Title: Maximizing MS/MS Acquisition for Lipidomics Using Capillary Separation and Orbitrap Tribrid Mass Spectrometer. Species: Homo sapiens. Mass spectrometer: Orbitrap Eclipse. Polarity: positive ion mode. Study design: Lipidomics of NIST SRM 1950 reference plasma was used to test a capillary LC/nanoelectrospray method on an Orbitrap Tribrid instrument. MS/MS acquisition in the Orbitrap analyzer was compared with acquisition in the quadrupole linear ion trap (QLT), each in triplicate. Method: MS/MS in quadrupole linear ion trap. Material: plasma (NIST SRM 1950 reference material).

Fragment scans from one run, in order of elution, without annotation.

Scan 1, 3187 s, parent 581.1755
104.0020 (53), 197.1490 (341), 198.1110 (148), 203.1491 (117), 234.1740 (53), 260.8241 (51), 278.8740 (52), 332.0851 (65), 348.9960 (47), 353.7650 (397), 367.6660 (47), 369.4371 (55), 380.9420 (93), 381.7411 (999), 382.2620 (80), 396.7640 (82), 397.7261 (82), 411.0561 (223), 411.4530 (124), 412.1590 (506), 412.8570 (51), 423.7560 (327), 424.1240 (309), 465.4570 (67), 465.7680 (225), 466.1151 (92), 475.1530 (56), 480.1181 (149), 481.9900 (49), 498.0740 (68), 507.9521 (332), 526.2831 (57), 539.6910 (54), 549.7150 (56), 550.0870 (143), 564.1671 (47)

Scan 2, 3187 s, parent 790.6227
86.0131 (53), 116.9091 (49), 184.0170 (999), 185.0730 (181), 607.8350 (71), 649.3950 (50), 731.3000 (116), 769.9291 (86)

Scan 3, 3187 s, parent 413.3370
57.0410 (248), 58.9771 (68), 59.9591 (45), 70.9810 (295), 87.1071 (102), 88.0120 (44), 97.9210 (45), 101.0891 (54), 102.0960 (999), 111.0491 (198), 129.0531 (348), 147.0770 (75), 231.0610 (46), 251.0770 (79), 261.2650 (52), 267.1930 (41), 289.2151 (59), 295.2100 (89), 298.1430 (40), 301.1281 (98), 313.1590 (53), 336.1561 (51), 357.6590 (120), 358.0080 (110), 367.3091 (83), 377.0041 (66), 395.0790 (54)

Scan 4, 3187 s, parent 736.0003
74.0881 (135), 88.1110 (145), 102.0991 (999), 183.9550 (66), 425.7780 (61), 467.7350 (50), 482.8221 (59), 509.8850 (191), 524.8340 (116), 551.9620 (195), 557.0020 (47), 620.9340 (59), 657.7371 (130)

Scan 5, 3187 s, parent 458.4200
71.0690 (166), 88.0871 (999), 93.0600 (58), 102.0670 (450), 109.0750 (42), 127.1250 (310), 139.1440 (52), 142.0771 (69), 153.0530 (46), 162.8480 (48), 181.0540 (240), 185.0840 (230), 188.9591 (62), 259.1561 (55), 267.0660 (43), 284.7570 (99), 285.2130 (44), 285.6841 (65), 295.0730 (75), 301.2790 (51), 308.2380 (444), 308.9351 (52), 349.1950 (51), 350.2870 (61), 356.7170 (162), 358.8441 (177), 359.9250 (67), 384.6891 (60), 385.7851 (96), 386.8701 (97), 387.3930 (82), 389.2440 (49), 402.8010 (89), 416.7731 (50), 440.4670 (43), 441.5011 (107)

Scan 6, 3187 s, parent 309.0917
56.9361 (122), 58.9071 (999), 117.0580 (125), 123.0840 (368), 213.0770 (86)

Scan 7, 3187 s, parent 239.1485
56.9840 (999), 59.0100 (73), 67.0930 (126), 69.0100 (433), 71.0590 (237), 72.9900 (111), 81.0521 (129), 83.0620 (496), 85.0640 (300), 87.0370 (64), 91.0780 (98), 93.1191 (281), 94.9850 (400), 97.0900 (310), 100.0970 (66), 102.0960 (475), 103.1011 (77), 104.8600 (112), 109.0331 (264), 111.1120 (212), 114.0311 (253), 121.0950 (225), 123.1120 (110), 125.0551 (168), 135.0270 (169), 140.9611 (88), 143.0291 (84), 145.0941 (72), 157.0640 (86), 158.0150 (106), 168.9380 (53), 180.9891 (130), 184.9850 (144), 198.9850 (239), 217.0680 (58), 223.0901 (711)

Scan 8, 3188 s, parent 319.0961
66.9870 (41), 69.0000 (59), 70.9590 (77), 87.9430 (66), 88.9910 (49), 96.8880 (41), 98.9741 (999), 109.0461 (76), 121.0011 (370), 132.9521 (61), 137.1451 (42), 142.0840 (54), 145.0130 (46), 149.0710 (233), 157.0331 (67), 172.9831 (56), 193.2430 (50), 196.8810 (65), 199.1790 (47), 208.9040 (45), 213.9690 (42), 218.9631 (118), 224.9400 (110), 225.2480 (126), 229.2550 (41), 245.0451 (74), 255.0850 (79), 259.0140 (155), 273.2710 (41), 289.9620 (50), 291.0001 (168), 301.0730 (55), 308.8670 (204), 309.1700 (54)

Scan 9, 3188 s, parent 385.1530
73.0571 (334), 73.9671 (98), 74.9750 (122), 92.9390 (118), 99.1041 (110), 148.9370 (359), 151.0380 (161), 163.0461 (87), 167.0230 (322), 167.9540 (98), 168.8000 (72), 169.1180 (69), 221.0800 (280), 221.9940 (96), 223.0980 (451), 225.0870 (638), 226.1550 (343), 227.0430 (999), 229.0800 (190), 238.9110 (260), 239.2160 (155), 240.0460 (93), 240.9230 (349), 241.2291 (74), 245.8510 (65), 282.9940 (99), 285.1910 (77), 296.8881 (129), 297.2420 (73), 297.9910 (177), 299.0670 (358), 299.8091 (67), 301.0130 (379), 328.0930 (72), 359.0751 (159), 369.0070 (95)

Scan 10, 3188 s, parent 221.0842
56.9530 (43), 73.0061 (233), 75.0471 (114), 91.0540 (293), 92.0510 (40), 93.1021 (138), 135.0940 (40), 148.9720 (999), 177.0761 (69), 209.0390 (72)

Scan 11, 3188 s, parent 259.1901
54.9890 (520), 57.0480 (605), 58.9560 (124), 68.9040 (228), 81.0340 (108), 83.0000 (114), 89.1001 (166), 95.0810 (243), 98.9950 (416), 100.9651 (776), 107.0201 (421), 111.0131 (595), 119.0741 (343), 121.1440 (180), 123.1430 (999), 129.1061 (500), 132.9551 (264), 145.0650 (274), 146.9651 (565), 148.8380 (265), 149.1581 (143), 152.1180 (189), 157.0330 (147), 159.1080 (132), 161.0640 (265), 170.0670 (144), 174.9691 (443), 177.0081 (139), 184.9591 (158), 196.0670 (116), 199.1880 (156), 213.0380 (243), 214.0901 (109), 216.9931 (281), 226.0240 (140), 240.9830 (223)

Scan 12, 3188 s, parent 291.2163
56.9520 (809), 58.9480 (355), 81.0690 (89), 83.0720 (146), 86.9691 (44), 89.1190 (122), 94.8970 (177), 98.9460 (71), 100.9610 (214), 105.0661 (128), 109.0990 (120), 111.0490 (89), 118.9770 (122), 120.9901 (999), 123.1541 (244), 133.0620 (126), 134.8670 (50), 137.1081 (194), 139.0240 (53), 149.1330 (84), 157.0310 (114), 175.2040 (70), 179.1551 (126), 193.0341 (90), 196.9851 (355), 199.0361 (43), 213.2180 (40), 213.8110 (44), 218.8201 (50), 221.0750 (43), 235.0910 (74), 249.0970 (58), 264.8850 (40), 272.7560 (46), 273.2151 (42)

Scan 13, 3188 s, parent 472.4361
84.0970 (99), 102.0971 (999), 109.9581 (106), 112.9531 (64), 114.9790 (47), 152.9370 (64), 191.0100 (53), 198.8251 (59), 203.1330 (45), 213.0140 (59), 230.9660 (45), 231.2690 (40), 233.7671 (66), 356.7580 (618), 357.2310 (95), 368.0921 (110), 373.4460 (71), 384.6890 (185), 385.9090 (55), 402.1571 (59), 402.8640 (87), 430.1370 (41), 430.8781 (188)

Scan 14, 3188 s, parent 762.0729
83.9410 (45), 85.9850 (43), 88.1000 (210), 102.1390 (999), 167.0911 (42), 168.0680 (44), 168.9810 (60), 184.1541 (275), 200.8720 (44), 202.1450 (41), 225.0040 (51), 226.9121 (43), 283.9970 (45), 286.3360 (46), 300.2310 (49), 301.1721 (46), 309.2530 (63), 358.9210 (55), 360.3030 (55), 361.2450 (93), 361.7490 (54), 371.3420 (60), 388.8770 (57), 426.9500 (44), 430.7840 (84), 471.2161 (45), 485.7050 (90), 500.9550 (113), 556.8560 (77), 595.2550 (66), 610.8280 (81), 621.6060 (55), 653.6630 (65), 682.4520 (41), 701.9930 (124), 749.3660 (92)

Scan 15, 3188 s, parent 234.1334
56.9701 (876), 95.0580 (56), 109.1470 (42), 118.0910 (93), 123.0591 (76), 179.1261 (999), 217.0921 (57)

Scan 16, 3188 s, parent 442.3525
56.9930 (61), 58.9600 (350), 60.0591 (61), 72.0131 (53), 88.1151 (945), 99.0670 (591), 100.0991 (189), 102.0270 (999), 116.9490 (55), 150.1331 (53), 221.2161 (41), 222.1510 (48), 317.2040 (58), 351.9630 (115), 353.1210 (232), 357.0141 (102), 373.1020 (57), 382.3231 (90), 407.0880 (59), 424.3590 (55)

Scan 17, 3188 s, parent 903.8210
95.0310 (54), 96.9951 (92), 111.9301 (58), 122.9160 (57), 141.1521 (55), 265.1451 (89), 267.2770 (48), 305.8980 (40), 340.3560 (87), 351.6510 (55), 440.1890 (44), 477.1130 (127), 500.5350 (41), 550.4070 (51), 553.9020 (57), 578.3410 (49), 601.4300 (108), 601.8550 (47), 602.5780 (135), 603.2661 (77), 603.5720 (400), 604.4720 (999), 604.9080 (114), 605.4141 (155), 606.5900 (133), 630.4650 (58), 648.5881 (157), 722.5230 (56), 771.1230 (64), 823.2371 (65), 838.9200 (45)

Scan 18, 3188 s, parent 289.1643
54.9050 (177), 56.9830 (71), 88.0660 (49), 89.0500 (51), 97.0600 (47), 99.0410 (999), 121.0111 (168), 148.0640 (44), 160.9641 (127), 177.0920 (130), 217.1930 (44), 228.9960 (105), 233.2091 (45), 242.9340 (44), 271.2391 (154)

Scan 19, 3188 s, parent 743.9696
88.1140 (294), 184.0371 (638), 357.7780 (148), 387.6860 (250), 403.8090 (124), 416.0050 (236), 429.8760 (133), 430.9021 (105), 456.7250 (184), 457.2031 (196), 457.7670 (382), 473.3720 (109), 486.9321 (297), 496.8280 (157), 499.7950 (536), 508.9370 (143), 514.0610 (108), 514.8290 (334), 528.8810 (290), 540.6970 (204), 541.0140 (152), 541.9771 (880), 542.5270 (255), 549.3810 (105), 550.9360 (250), 567.0530 (137), 582.0060 (110), 590.6520 (129), 593.8210 (105), 594.1920 (112), 604.9880 (135), 622.9440 (156), 623.8350 (999), 624.3810 (117), 704.7750 (185), 729.2170 (111)

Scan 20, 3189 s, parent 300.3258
54.9660 (85), 56.9910 (999), 57.9610 (141), 68.9470 (298), 70.0190 (125), 71.0680 (375), 73.9311 (120), 81.0631 (129), 86.0400 (319), 89.0101 (249), 95.0040 (98), 96.9920 (251), 98.8880 (128), 114.1271 (245), 116.9240 (110), 123.0630 (217), 125.0000 (94), 127.9631 (89), 152.8840 (195), 155.9430 (132), 163.2010 (178), 169.8380 (144), 197.9610 (133), 202.0811 (122), 215.8210 (127), 223.1720 (120), 226.8100 (93), 231.9531 (144), 239.9630 (363), 254.2241 (110), 257.7290 (115), 258.0710 (112), 268.1240 (85), 282.2330 (408), 283.9241 (308), 286.2211 (135)

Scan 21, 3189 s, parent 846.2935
102.0040 (105), 104.0981 (136), 148.9701 (594), 166.8600 (299), 170.0770 (100), 183.9530 (183), 202.0911 (106), 208.8340 (202), 219.1721 (173), 220.9490 (454), 225.0320 (364), 227.0160 (111), 238.9940 (999), 239.8350 (102), 240.1440 (140), 242.0070 (98), 283.0790 (208), 286.2610 (363), 295.0791 (509), 297.0270 (139), 299.1180 (353), 356.7980 (147), 368.9200 (142), 373.2100 (140), 449.8060 (159), 455.7330 (124), 478.2040 (171), 514.1150 (154), 516.5100 (177), 549.5110 (139), 559.5530 (111), 570.5580 (189), 573.5900 (170), 575.4070 (127), 601.2420 (95), 750.4391 (145)

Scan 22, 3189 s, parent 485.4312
56.9320 (72), 58.9350 (999), 70.9480 (104), 83.9950 (66), 88.0321 (227), 90.0760 (82), 100.9391 (141), 103.0000 (297), 107.0530 (77), 122.9850 (388), 132.9810 (314), 144.0231 (104), 166.0271 (111), 187.0590 (108), 201.8641 (253), 203.0530 (144), 272.2930 (64), 284.0610 (124), 285.1201 (240), 298.0721 (92), 316.8780 (126), 319.8030 (73), 326.7800 (164), 346.4020 (65), 356.8110 (228), 357.9040 (491), 367.2010 (128), 373.9411 (268), 375.1651 (85), 382.3570 (83), 401.8630 (265), 402.3120 (356), 412.8550 (92), 430.0370 (86), 443.1480 (86), 443.4610 (201)

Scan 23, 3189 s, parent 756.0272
73.0580 (112), 148.9530 (207), 166.9910 (118), 184.0490 (864), 224.8030 (68), 225.1200 (104), 238.9700 (140), 281.1050 (180), 298.9940 (999), 341.0360 (106), 344.8690 (85), 355.0091 (228), 356.7110 (198), 359.0240 (557), 384.4330 (55), 384.8101 (250), 399.6560 (129), 400.0500 (76), 400.8290 (132), 415.0440 (414), 426.7270 (184), 429.1070 (162), 441.6620 (133), 442.8260 (125), 468.9041 (226), 479.7260 (71), 483.6530 (147), 484.9830 (88), 502.8570 (117), 503.1760 (78), 510.8870 (65), 525.7940 (75), 526.1810 (101), 526.8020 (82), 552.8831 (282), 553.2970 (93)

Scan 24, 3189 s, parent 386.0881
72.9820 (230), 74.0031 (138), 99.0050 (168), 149.0380 (212), 150.0420 (124), 167.0030 (191), 168.0231 (87), 218.9800 (150), 221.0271 (301), 222.0161 (491), 224.9420 (825), 226.0611 (858), 226.9940 (173), 227.9420 (111), 230.0830 (47), 239.0350 (353), 239.8691 (49), 240.2550 (218), 244.9470 (177), 281.9360 (41), 296.1200 (157), 299.0461 (145), 300.0430 (325), 314.0511 (45), 327.1261 (103), 357.3340 (290), 357.8430 (999), 369.2160 (52)

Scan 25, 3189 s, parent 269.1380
54.8920 (387), 55.9620 (121), 57.0550 (258), 71.0330 (71), 88.0700 (97), 99.0450 (999), 100.0201 (621), 111.0231 (47), 153.0780 (80), 158.1541 (104), 251.9761 (57)

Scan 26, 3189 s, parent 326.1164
57.0090 (61), 58.9101 (128), 88.0520 (82), 121.1381 (67), 183.1671 (74), 241.9920 (999), 284.1000 (91)

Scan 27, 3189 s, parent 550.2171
148.9950 (49), 166.8791 (43), 221.0220 (48), 222.0731 (63), 223.1430 (60), 225.0200 (109), 226.1241 (54), 226.9720 (58), 239.0421 (123), 240.0220 (156), 240.8981 (77), 241.2180 (46), 241.7701 (43), 242.2240 (58), 296.9521 (52), 297.9080 (44), 298.3320 (46), 298.8751 (42), 301.2470 (40), 356.0400 (135), 356.7230 (504), 371.2090 (55), 372.1860 (79), 383.7530 (79), 384.9580 (726), 385.4390 (56), 398.9160 (40), 426.8000 (999), 468.8640 (659), 510.9221 (279)

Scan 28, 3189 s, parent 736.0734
73.9551 (91), 88.0360 (153), 102.0970 (999), 354.2560 (50), 383.8230 (107), 425.6910 (120), 426.0261 (86), 440.7880 (58), 457.8480 (54), 467.8040 (166), 482.8950 (53), 497.0660 (44), 500.8340 (42), 509.9050 (90), 524.8441 (129), 528.5891 (42), 551.3641 (48), 552.0220 (352), 554.1201 (60), 583.9941 (120), 620.7270 (78), 627.2300 (55), 717.9780 (43)

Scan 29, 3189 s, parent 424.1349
56.9630 (113), 89.0750 (46), 99.0330 (999), 102.0190 (68), 142.1501 (79), 213.1180 (46), 352.3590 (58), 353.9850 (126), 355.9250 (43), 381.7710 (55), 406.1030 (56)

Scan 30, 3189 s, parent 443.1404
57.0240 (72), 71.0651 (100), 121.0790 (47), 139.0850 (157), 185.0441 (299), 203.1380 (999), 240.1000 (56)

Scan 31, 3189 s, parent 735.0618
74.0580 (240), 102.0711 (999), 103.0241 (126), 184.2120 (83), 312.6710 (188), 396.7791 (103), 397.8070 (126), 398.9480 (96), 424.7420 (481), 425.1030 (94), 426.6930 (131), 427.9680 (131), 440.8690 (127), 466.9641 (400), 471.8950 (113), 481.8860 (164), 485.5170 (112), 486.8000 (98), 495.8321 (165), 508.9950 (458), 511.9350 (103), 523.6281 (210), 523.9620 (229), 524.8990 (120), 543.6650 (131), 550.7610 (240), 551.1070 (435), 560.6650 (100), 568.9241 (121), 579.7571 (94), 582.7700 (133), 583.1550 (83), 620.0721 (101), 651.1020 (98), 656.8400 (108), 672.4540 (115)

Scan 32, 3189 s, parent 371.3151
57.0040 (128), 73.0200 (721), 74.0530 (99), 74.9691 (148), 88.0660 (63), 91.0530 (638), 92.1141 (164), 92.9801 (267), 100.9650 (159), 101.9830 (177), 111.0530 (185), 112.0251 (184), 128.9980 (431), 130.0770 (163), 147.0790 (121), 148.1411 (92), 149.0080 (229), 150.9080 (63), 168.0170 (110), 168.9250 (103), 186.9591 (95), 269.1721 (57), 270.8760 (92), 285.0161 (411), 285.3520 (70), 285.8980 (224), 286.3040 (75), 286.9880 (999), 301.1310 (309), 303.3560 (115), 341.1371 (104), 355.0500 (192), 355.4321 (88), 357.0830 (523), 359.2480 (58), 359.8690 (283)

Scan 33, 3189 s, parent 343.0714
54.9620 (91), 56.9650 (207), 68.9651 (156), 73.0091 (999), 74.9870 (194), 81.0800 (115), 91.0480 (646), 92.9980 (99), 96.9190 (112), 98.9470 (360), 102.1150 (686), 105.1091 (665), 110.9910 (137), 125.1351 (67), 141.9750 (66), 163.1020 (982), 189.1621 (90), 197.0071 (182), 210.8950 (389), 211.2450 (90), 224.8960 (92), 227.1520 (97), 228.9680 (86), 231.0611 (118), 241.1781 (135), 241.9881 (90), 254.8900 (535), 256.9840 (215), 261.0120 (73), 279.0720 (73), 283.1010 (388), 286.9020 (80), 291.2050 (82), 300.9450 (313), 324.9701 (194), 326.8870 (590)

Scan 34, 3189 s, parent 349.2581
56.8980 (137), 81.0030 (60), 88.1240 (256), 99.0521 (71), 100.0451 (55), 102.1391 (999), 118.9971 (58), 120.9330 (45), 147.0340 (489), 148.9470 (121), 213.0251 (49), 229.0090 (325), 270.7670 (44), 331.3281 (42)

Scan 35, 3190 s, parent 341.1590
54.9000 (94), 56.9910 (298), 68.9990 (41), 70.9740 (96), 71.9620 (75), 73.0620 (723), 74.0350 (268), 74.8900 (119), 83.1180 (41), 84.0360 (72), 91.0640 (999), 91.9190 (374), 97.0920 (66), 99.0460 (674), 100.0920 (339), 102.0530 (168), 107.1340 (68), 111.1351 (65), 239.9220 (90), 242.9470 (72), 243.9830 (44), 268.8750 (48), 282.1330 (43), 299.9510 (72), 325.8420 (247), 326.3210 (175), 326.7530 (42)

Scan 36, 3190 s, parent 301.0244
54.9200 (278), 85.0591 (205), 93.0421 (148), 97.0961 (213), 99.0270 (482), 105.0850 (165), 109.0160 (250), 125.0311 (278), 133.0251 (349), 134.9551 (191), 142.8550 (257), 147.1061 (311), 148.9380 (179), 159.1511 (257), 173.2230 (259), 191.0741 (169), 199.0830 (156), 200.0150 (447), 202.9740 (311), 209.0940 (269), 210.9990 (887), 212.1570 (154), 212.8500 (458), 218.8010 (943), 227.0410 (797), 227.9250 (191), 229.0240 (170), 240.9980 (289), 243.1691 (150), 246.8480 (204), 254.8291 (885), 255.1720 (721), 256.8151 (188), 273.3160 (160), 282.9930 (999), 285.0451 (444)

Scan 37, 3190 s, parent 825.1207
88.0820 (999), 95.9450 (641), 103.0100 (281), 181.2351 (510), 184.1370 (284), 304.9420 (327), 357.6560 (315), 374.0400 (268), 413.8440 (501), 426.0530 (495), 426.4460 (322), 456.1691 (296), 469.8201 (278), 484.5290 (383), 503.3840 (445), 525.1610 (409), 526.3150 (273), 526.7581 (373), 550.3940 (351), 551.3190 (353), 551.6340 (379), 552.0390 (506), 552.8260 (679), 553.7551 (505), 559.1040 (346), 574.6110 (728), 584.7490 (574), 586.5480 (372), 637.0350 (323), 642.1300 (285), 658.8690 (401), 698.9640 (255), 731.3750 (353), 769.2060 (425), 769.8420 (344), 789.2311 (256)

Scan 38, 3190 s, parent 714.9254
121.0351 (165), 382.8130 (299), 383.7711 (583), 397.6641 (132), 398.7721 (243), 399.9290 (158), 424.8480 (242), 425.7971 (609), 426.1690 (80), 440.8450 (290), 466.5690 (133), 466.8810 (86), 467.8220 (914), 476.7240 (81), 482.5120 (88), 482.8640 (283), 492.8441 (92), 494.9571 (248), 508.8260 (157), 509.8871 (999), 510.8790 (93), 512.8250 (144), 513.7330 (476), 514.7220 (82), 521.0430 (146), 521.8071 (79), 522.7040 (80), 535.5760 (82), 541.7850 (154), 542.0930 (132), 551.5000 (89), 563.8170 (117), 577.9930 (526), 605.0491 (523), 605.4040 (104), 697.0861 (127)

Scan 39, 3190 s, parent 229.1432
57.0550 (45), 69.0311 (165), 83.0711 (59), 88.0290 (85), 95.1151 (60), 100.0731 (999), 104.8950 (53), 107.9581 (44), 114.0990 (122), 150.9940 (73)

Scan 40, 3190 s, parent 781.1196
83.9970 (74), 88.1020 (999), 146.8900 (67), 184.0121 (390), 201.1200 (93), 307.0550 (59), 355.9141 (52), 387.1480 (55), 393.0911 (69), 398.9420 (62), 413.4500 (82), 424.9100 (58), 425.6811 (147), 441.1170 (82), 467.7451 (284), 474.4340 (85), 479.7260 (79), 483.3400 (58), 483.7070 (61), 509.8080 (139), 513.7270 (71), 524.8430 (177), 525.2330 (108), 549.8751 (58), 551.9920 (750), 556.8810 (81), 583.7420 (276), 584.1000 (294), 587.8820 (60), 597.3880 (83), 598.1000 (58), 606.6560 (66), 668.1620 (62), 671.4620 (73), 685.4760 (69), 722.3730 (73)
